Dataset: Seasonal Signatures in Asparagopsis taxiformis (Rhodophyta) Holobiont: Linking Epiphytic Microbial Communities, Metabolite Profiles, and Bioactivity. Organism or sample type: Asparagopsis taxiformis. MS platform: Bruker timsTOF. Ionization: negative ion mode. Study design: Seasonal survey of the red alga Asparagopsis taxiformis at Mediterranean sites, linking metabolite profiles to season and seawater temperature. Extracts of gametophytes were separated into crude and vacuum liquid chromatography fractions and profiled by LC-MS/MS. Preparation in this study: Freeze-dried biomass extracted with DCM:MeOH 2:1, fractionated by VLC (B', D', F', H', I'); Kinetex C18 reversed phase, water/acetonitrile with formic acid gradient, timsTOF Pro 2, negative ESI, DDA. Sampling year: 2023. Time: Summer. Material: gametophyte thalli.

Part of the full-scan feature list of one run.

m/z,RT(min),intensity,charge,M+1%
770.4212,6.02,9.5e3,-,-
768.4234,6.02,8.0e3,-,-
522.6687,6.02,7.8e3,-,-
772.4193,6.02,7.6e3,-,-
600.5959,6.02,6.4e3,-,-
524.6670,6.02,6.3e3,-,-
520.6704,6.02,6.1e3,-,-
650.5820,6.04,7.4e3,-,-
528.5536,6.07,2.8e4,1,6
526.5555,6.07,2.5e4,-,-
510.6687,6.07,2.3e4,-,-
508.6710,6.07,1.8e4,-,-
368.7182,6.07,1.6e4,-,-
512.6669,6.07,1.5e4,-,-
524.5577,6.07,1.3e4,-,-
366.7206,6.07,1.2e4,-,-
370.7158,6.07,7.7e3,-,-
171.1390,6.07,7.6e3,-,-
506.6732,6.07,6.5e3,-,-
652.5796,6.07,5.8e3,-,-
646.4866,6.09,5.3e4,-,-
648.4845,6.09,5.3e4,-,-
650.4825,6.09,2.6e4,-,-
644.4888,6.09,2.5e4,-,-
574.5415,6.09,1.4e4,-,-
576.5398,6.09,1.0e4,-,-
277.1452,6.09,8.1e3,-,-
572.5434,6.09,7.6e3,-,-
412.6682,6.14,4.1e4,-,-
410.6704,6.14,2.8e4,-,-
414.6663,6.14,2.7e4,-,-
416.6639,6.14,1.2e4,-,-
408.6725,6.14,7.3e3,-,-
696.5015,6.17,1.3e4,-,-
694.5034,6.17,1.2e4,-,-
698.4990,6.17,1.1e4,-,-
692.5059,6.17,7.5e3,-,-
700.4989,6.17,6.5e3,-,-
572.5035,6.19,1.7e5,1,5
570.5055,6.19,1.2e5,1,6
568.5076,6.19,5.1e4,1,6
576.4993,6.19,4.6e4,-,-
252.7521,6.19,9.0e3,-,-
566.5095,6.19,8.1e3,-,-
578.4978,6.19,7.2e3,-,-
460.6716,6.22,1.4e5,1,8
458.6738,6.22,9.3e4,1,7
318.7440,6.22,4.3e4,-,-
320.7422,6.22,4.1e4,-,-
464.6672,6.22,2.8e4,-,-
456.6758,6.22,2.4e4,-,-
316.8318,6.22,2.0e4,-,-
316.7462,6.22,1.6e4,-,-
322.7400,6.22,1.4e4,-,-
618.4920,6.22,1.3e4,-,-
318.8297,6.22,1.1e4,-,-
534.7087,6.22,9.9e3,-,-
314.8341,6.22,9.8e3,-,-
250.7543,6.22,8.9e3,-,-
616.4939,6.22,7.6e3,-,-
532.7109,6.22,7.2e3,-,-
536.7061,6.22,6.9e3,-,-
620.4901,6.25,1.3e4,-,-
602.5787,6.25,8.7e3,-,-
600.5805,6.25,8.3e3,-,-
622.4896,6.25,7.2e3,-,-
326.9067,6.28,2.3e4,1,13
636.4986,6.28,2.2e4,-,-
420.6596,6.28,1.7e4,-,-
638.4970,6.28,1.7e4,-,-
418.6618,6.28,1.7e4,-,-
634.5006,6.28,1.7e4,-,-
235.1219,6.28,1.6e4,-,-
324.9088,6.28,1.2e4,-,-
221.1550,6.28,1.1e4,-,-
632.5030,6.28,7.4e3,-,-
640.4967,6.28,7.4e3,-,-
702.4094,6.30,5.9e4,1,10
544.5726,6.30,3.5e4,-,-
698.4129,6.30,1.3e4,-,-
700.4114,6.33,3.5e4,-,-
542.5742,6.33,3.4e4,-,-
706.4054,6.33,3.4e4,1,9
540.5764,6.33,1.9e4,-,-
546.5711,6.33,1.7e4,-,-
422.6578,6.33,6.2e3,-,-
228.9323,6.35,7.1e3,-,-
776.4097,6.37,6.8e4,1,11
774.4111,6.37,4.2e4,1,9
780.4060,6.37,4.0e4,1,9
772.4136,6.37,1.4e4,-,-
232.0445,6.40,2.0e4,1,14
666.5082,6.40,8.6e3,-,-
668.5064,6.40,7.7e3,-,-
664.5097,6.40,7.4e3,-,-
276.7998,6.45,9.5e3,-,-
579.6553,6.47,2.6e4,1,14
577.6570,6.47,1.8e4,1,16
764.4282,6.47,6.2e3,-,-
762.4306,6.47,6.1e3,-,-
704.4240,6.51,4.8e4,1,9
702.4255,6.51,2.9e4,1,7
708.4204,6.51,2.6e4,-,-
588.5802,6.51,2.2e4,-,-
590.5778,6.51,2.2e4,1,10
586.5827,6.51,1.3e4,-,-
700.4272,6.51,1.0e4,-,-
710.4184,6.51,8.5e3,-,-
614.5769,6.51,6.0e3,-,-
620.5695,6.51,5.9e3,-,-
520.6534,6.54,1.2e4,-,-
618.5724,6.54,1.1e4,-,-
616.5754,6.54,1.1e4,-,-
518.6553,6.54,8.4e3,-,-
522.6511,6.54,7.9e3,-,-
680.5001,6.56,6.2e3,-,-
328.9224,6.63,1.3e4,1,10
445.1875,6.65,4.8e4,1,25
265.1088,6.65,8.0e3,-,-
326.9242,6.65,6.4e3,-,-
265.1485,6.67,1.2e4,-,-
400.6683,6.69,1.7e4,-,-
398.6702,6.69,1.3e4,-,-
402.6663,6.69,1.1e4,-,-
712.5142,6.69,8.9e3,-,-
228.8333,6.69,8.2e3,-,-
710.5157,6.69,7.0e3,-,-
480.5946,6.69,6.6e3,-,-
714.5128,6.69,6.6e3,-,-
482.5927,6.69,6.3e3,-,-
760.4143,6.75,6.0e4,1,9
758.4161,6.75,3.6e4,1,10
764.4102,6.75,3.3e4,1,11
188.9396,6.75,1.4e4,-,-
756.4186,6.75,1.2e4,-,-
276.8196,6.79,1.4e4,-,-
274.8215,6.79,1.4e4,-,-
642.5087,6.81,2.8e4,-,-
644.5050,6.81,2.1e4,1,9
640.5108,6.81,2.1e4,-,-
638.5123,6.81,9.6e3,-,-
657.5650,6.83,3.6e4,1,14
690.4947,6.83,1.9e4,-,-
661.5607,6.83,1.8e4,1,16
655.5676,6.83,1.8e4,1,16
686.4984,6.83,1.0e4,-,-
499.7281,6.83,9.2e3,-,-
692.4928,6.83,9.0e3,-,-
482.6731,6.83,9.0e3,-,-
497.7299,6.83,9.0e3,-,-
484.6715,6.83,5.9e3,-,-
688.4963,6.85,1.8e4,-,-
640.5743,6.85,8.2e3,-,-
642.5721,6.85,7.1e3,-,-
524.7382,6.85,5.8e3,-,-
526.7361,6.87,7.7e3,-,-
311.1689,6.89,8.8e3,1,22
256.8458,6.89,6.1e3,-,-
596.6529,6.89,5.8e3,-,-
648.4979,6.91,3.2e4,1,11
646.5001,6.91,2.7e4,1,12
258.8437,6.91,1.1e4,-,-
652.4942,6.91,9.9e3,-,-
601.7872,6.94,6.2e4,1,15
599.7890,6.94,4.2e4,1,17
605.7832,6.94,1.1e4,-,-
597.7912,6.94,1.0e4,-,-
744.8054,6.96,2.3e4,1,26
742.8068,6.96,1.5e4,1,25
538.5823,6.99,1.1e5,1,7
542.5782,6.99,5.6e4,1,7
536.5845,6.99,5.4e4,1,8
300.8367,6.99,4.4e4,-,-
298.8388,6.99,2.3e4,-,-
302.8348,6.99,2.3e4,-,-
614.6168,6.99,1.4e4,-,-
612.6191,6.99,1.2e4,-,-
534.5863,6.99,1.1e4,-,-
616.6146,6.99,7.1e3,-,-
318.8474,6.99,6.4e3,-,-
600.6013,6.99,6.4e3,-,-
610.6212,6.99,6.0e3,-,-
304.8322,7.01,8.0e3,-,-
306.8301,7.01,7.6e3,-,-
560.5841,7.01,6.4e3,-,-
199.1707,7.05,4.3e4,1,13
670.5039,7.05,6.7e3,-,-
419.1072,7.07,6.6e3,-,-
844.3536,7.13,1.5e4,-,-
842.3550,7.13,1.3e4,-,-
846.3513,7.13,1.2e4,-,-
390.7474,7.13,7.4e3,-,-
350.7529,7.13,6.4e3,-,-
348.7548,7.13,6.4e3,-,-
574.5413,7.16,1.4e4,-,-
325.1849,7.16,1.2e4,1,22
572.5435,7.16,1.1e4,-,-
576.5386,7.16,9.0e3,-,-
388.7493,7.16,8.5e3,-,-
712.4323,7.16,6.7e3,-,-
618.4908,7.19,2.6e5,1,7
616.4929,7.19,2.0e5,1,7
378.7471,7.19,1.2e5,1,8
614.4949,7.19,8.0e4,1,7
622.4866,7.19,7.5e4,1,7
808.3322,7.19,4.6e4,1,12
382.7429,7.19,4.2e4,-,-
806.3346,7.19,4.2e4,-,-
376.7492,7.19,4.1e4,-,-
692.5263,7.19,3.1e4,-,-
694.5238,7.19,2.4e4,-,-
690.5290,7.19,2.3e4,-,-
678.5121,7.19,2.1e4,-,-
804.3367,7.19,2.0e4,-,-
812.3283,7.19,1.8e4,-,-
116.9286,7.19,1.8e4,-,-
680.5095,7.19,1.7e4,-,-
676.5142,7.19,1.7e4,-,-
612.4973,7.19,1.5e4,-,-
300.8369,7.19,1.4e4,-,-
286.8210,7.19,1.2e4,-,-
696.5173,7.19,1.2e4,-,-
192.8790,7.19,9.9e3,-,-
190.8810,7.19,9.8e3,-,-
688.5311,7.19,8.3e3,-,-
293.1786,7.19,8.0e3,-,-
682.5066,7.19,7.9e3,-,-
302.8348,7.19,7.4e3,-,-
298.8384,7.19,7.1e3,-,-
288.8190,7.19,6.0e3,-,-
674.5155,7.19,5.9e3,-,-
284.8233,7.19,5.9e3,-,-
197.0975,7.26,1.0e4,-,-
343.1922,7.26,5.9e3,-,-
249.1864,7.30,1.2e4,1,20
365.2087,7.34,2.5e4,1,20
339.2008,7.40,9.0e3,1,30
225.1862,7.43,7.9e3,-,-
213.1863,7.53,2.1e4,1,13
473.2827,7.62,1.3e4,1,36
890.3378,7.62,6.9e3,-,-
892.3368,7.62,6.2e3,-,-
297.2441,7.68,6.3e3,1,20
251.2021,7.73,2.2e4,1,17
281.2494,7.73,6.0e3,-,-
299.2023,7.79,7.6e4,1,22
447.1382,7.84,6.4e3,-,-
233.1551,7.88,3.3e4,1,16
239.2021,7.90,1.2e4,1,15
247.1707,7.90,8.3e3,-,-
255.2334,7.99,4.2e4,1,17
301.2177,8.01,3.6e4,1,24
227.2020,8.03,1.7e6,1,15
638.5139,8.03,3.6e4,1,9
636.5162,8.03,2.6e4,-,-
160.8431,8.03,1.1e4,-,-
642.5101,8.03,1.1e4,-,-
634.5182,8.03,1.1e4,-,-
684.5021,8.03,9.8e3,-,-
686.5002,8.03,8.5e3,-,-
240.7520,8.03,8.0e3,-,-
238.7539,8.03,7.3e3,-,-
696.5196,8.08,7.9e3,-,-
627.2977,8.08,7.5e3,1,47
698.5170,8.08,6.5e3,-,-
694.5214,8.08,5.9e3,-,-
277.2180,8.10,5.6e4,1,21
250.1453,8.12,8.4e3,-,-
205.1601,8.28,1.2e6,1,15
253.2179,8.28,5.7e5,1,17
722.5717,8.28,6.2e3,-,-
301.1606,8.30,3.1e4,1,20
218.8312,8.39,8.0e3,-,-
281.2491,8.44,1.1e4,1,24
303.2337,8.46,1.4e5,1,22
241.2177,8.50,2.8e5,1,17
301.1605,8.52,2.6e4,1,23
279.2335,8.57,2.9e5,1,19
353.3066,8.57,1.8e4,1,23
664.8236,8.57,6.0e3,-,-
301.2178,8.67,4.6e4,1,21
329.2491,8.67,6.7e3,-,-
454.9810,8.73,8.7e3,-,-
305.1980,8.77,3.9e4,1,26
352.3227,8.77,1.6e4,1,28
412.3437,8.79,1.3e4,1,26
351.2912,8.79,6.6e3,-,-
534.3034,8.79,6.3e3,-,-
267.2335,8.81,5.4e4,1,20
305.2492,8.85,5.9e4,1,23
350.3071,8.85,7.4e3,1,26
428.3388,8.85,7.4e3,1,31
233.1915,8.85,6.2e3,-,-
819.9869,8.90,6.2e3,-,-
427.0568,8.92,1.4e4,1,26
255.2536,8.97,3.1e5,-,-
255.3291,8.97,1.0e5,-,-
511.4731,8.97,2.3e4,-,-
255.7122,8.97,2.1e4,-,-
255.4584,8.97,1.8e4,-,-
255.4711,8.97,1.7e4,-,-
255.7021,8.97,1.4e4,-,-
295.2259,8.97,1.2e4,-,-
561.4382,8.97,1.2e4,1,35
255.5838,8.97,1.1e4,-,-
255.2333,9.00,1.3e7,1,17
585.5287,9.00,7.3e4,1,43
533.4554,9.00,3.4e4,1,37
323.2207,9.00,1.3e4,1,23
337.2363,9.00,1.1e4,1,19
663.5060,9.00,1.1e4,1,49
255.5514,9.00,9.9e3,-,-
729.6257,9.00,9.3e3,1,55
255.5717,9.00,9.2e3,-,-
255.6579,9.00,8.4e3,-,-
355.3224,9.08,6.3e3,-,-
690.2840,9.10,2.0e4,1,30
489.3015,9.10,6.6e3,1,37
303.2335,9.13,8.7e4,1,23
405.2228,9.16,5.1e4,1,32
331.2647,9.16,1.6e4,1,28
676.2707,9.16,6.0e3,1,31
281.2491,9.19,2.5e6,1,20
611.5444,9.19,3.2e4,1,48
445.2399,9.19,1.4e4,-,-
331.0569,9.19,1.0e4,-,-
349.2364,9.19,7.5e3,-,-
434.2466,9.21,1.0e4,-,-
432.2487,9.21,1.0e4,-,-
126.9222,9.21,6.8e3,-,-
124.9245,9.21,6.4e3,-,-
727.3388,9.24,8.2e4,1,42
713.3232,9.24,5.0e4,-,-
653.3022,9.24,1.6e4,-,-
295.2647,9.24,1.1e4,1,20
695.3125,9.28,2.0e6,1,37
681.2969,9.28,7.4e5,1,36
447.1344,9.28,1.1e4,1,23
671.2676,9.28,1.1e4,1,41
569.2252,9.28,7.3e3,1,42
700.3249,9.31,3.9e4,1,33
415.3068,9.34,3.6e4,1,28
443.2426,9.34,2.9e4,1,35
401.2910,9.34,1.1e4,-,-
443.1226,9.34,7.5e3,-,-
479.0986,9.34,6.6e3,-,-
307.2649,9.39,8.6e4,1,22
686.3093,9.39,5.9e4,1,30
467.2871,9.39,2.2e4,1,35
489.1904,9.39,6.1e3,-,-
407.2659,9.42,7.6e4,1,30
727.3392,9.45,2.9e4,1,44
713.3231,9.45,2.8e4,1,40
653.3021,9.45,2.6e4,1,44
583.2415,9.45,9.1e3,1,36
269.2491,9.48,3.7e5,1,19
453.2714,9.48,2.3e4,1,32
599.5445,9.48,1.0e4,1,52
479.3744,9.53,1.1e4,-,-
242.1767,9.59,3.5e4,-,-
658.2782,9.62,2.0e4,1,29
672.2933,9.62,1.2e4,-,-
403.2649,9.65,1.5e4,-,-
157.1236,9.68,2.1e4,1,10
395.3172,9.68,6.8e3,-,-
295.2648,9.72,1.7e5,1,22
473.2832,9.89,1.1e5,1,30
339.3275,9.89,5.4e4,1,23
733.3684,9.89,8.2e3,1,49
658.2783,9.92,4.4e4,1,29
672.2937,9.92,1.8e4,1,32
417.3232,9.92,1.5e4,-,-
537.3225,9.92,7.8e3,1,35
403.3076,9.92,6.9e3,-,-
283.2647,9.95,3.4e6,1,18
613.5604,9.95,6.7e4,1,43
757.6569,9.95,1.0e4,1,60
924.5744,9.95,7.2e3,-,-
351.2523,9.95,7.0e3,-,-
391.0213,9.95,6.3e3,-,-
521.3281,9.95,6.2e3,1,41
686.3092,9.98,2.3e5,1,32
700.3248,9.98,8.8e4,1,30
521.3920,9.98,4.6e4,1,32
312.2915,9.98,2.0e4,1,23
516.2887,9.98,1.4e4,1,29
640.3037,9.98,1.1e4,1,28
507.3698,9.98,1.1e4,-,-
676.2793,9.98,8.2e3,1,34
496.2827,9.98,6.3e3,1,25
476.2767,9.98,6.0e3,1,30
365.3429,10.04,1.6e4,1,31
309.2805,10.07,1.4e5,1,21
445.3689,10.15,9.8e3,1,32
335.2962,10.26,1.2e4,-,-
451.2936,10.26,9.2e3,1,35
720.2950,10.26,6.5e3,1,28
311.2962,10.32,1.5e5,-,-
697.4073,10.35,9.3e3,1,40
459.3275,10.38,1.2e4,1,39
